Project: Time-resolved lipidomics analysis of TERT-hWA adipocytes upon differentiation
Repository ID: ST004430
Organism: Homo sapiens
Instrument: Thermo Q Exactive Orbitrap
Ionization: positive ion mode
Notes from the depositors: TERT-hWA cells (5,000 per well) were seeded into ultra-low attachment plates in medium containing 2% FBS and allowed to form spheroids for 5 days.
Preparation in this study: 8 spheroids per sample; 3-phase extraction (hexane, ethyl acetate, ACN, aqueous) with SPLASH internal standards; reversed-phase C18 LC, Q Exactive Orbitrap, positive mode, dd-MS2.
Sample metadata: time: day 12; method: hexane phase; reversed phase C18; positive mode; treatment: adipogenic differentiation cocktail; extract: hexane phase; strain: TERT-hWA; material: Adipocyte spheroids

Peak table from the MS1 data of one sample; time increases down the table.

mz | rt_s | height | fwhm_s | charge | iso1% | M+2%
576.4670 | 503 | 3.1e5 | 13 | 1 | 40 | -
547.3798 | 503 | 2.3e5 | 13 | - | - | -
569.3639 | 503 | 1.6e5 | 13 | 1 | 35 | -
592.4373 | 503 | 1.6e5 | 11 | 1 | 43 | -
513.3017 | 503 | 1.1e5 | 11 | - | - | -
558.3595 | 503 | 8.2e4 | 11 | - | - | -
332.3316 | 503 | 5.1e4 | 162 | - | - | -
569.3859 | 505 | 1.5e5 | 16 | 1 | 32 | -
564.4305 | 505 | 1.0e5 | 16 | - | - | -
592.4618 | 505 | 6.4e4 | 16 | - | - | -
679.4503 | 505 | 5.4e4 | 13 | - | - | -
696.4764 | 505 | 4.5e4 | 13 | - | - | -
409.2723 | 505 | 3.6e4 | 151 | - | - | -
701.4325 | 505 | 3.0e4 | 11 | - | - | -
368.2651 | 505 | 2.4e4 | 52 | - | - | -
698.7927 | 505 | 2.2e4 | 22 | - | - | -
724.5080 | 508 | 1.0e5 | 19 | 1 | 53 | -
820.7783 | 508 | 2.3e4 | 35 | - | - | -
548.5261 | 511 | 5.9e4 | 19 | - | - | -
461.3065 | 511 | 5.6e4 | 11 | - | - | -
506.3682 | 511 | 3.3e4 | 40 | - | - | -
528.7717 | 511 | 2.5e4 | 14 | - | - | -
432.2817 | 511 | 2.2e4 | 14 | - | - | -
313.2358 | 511 | 2.1e4 | 36 | - | - | -
334.2228 | 514 | 3.1e4 | 132 | - | - | -
350.8225 | 514 | 2.6e4 | 30 | - | - | -
394.4050 | 516 | 8.8e4 | 8 | - | - | -
404.4107 | 516 | 4.0e4 | 22 | - | - | -
287.1546 | 516 | 3.1e4 | 89 | - | - | -
468.8906 | 516 | 2.8e4 | 46 | - | - | -
1194.8210 | 519 | 2.4e5 | 11 | 1 | 89 | 39
608.4689 | 519 | 2.0e5 | 11 | 1 | 50 | -
506.4008 | 519 | 1.5e5 | 11 | - | - | -
563.3715 | 519 | 2.7e4 | 55 | - | - | -
323.1909 | 519 | 2.0e4 | 22 | - | - | -
565.8193 | 522 | 2.1e4 | 47 | - | - | -
609.3967 | 524 | 7.9e4 | 11 | - | - | -
534.4533 | 524 | 4.2e4 | 44 | - | - | -
431.2388 | 524 | 2.4e4 | 22 | - | - | -
400.2339 | 524 | 2.1e4 | 41 | - | - | -
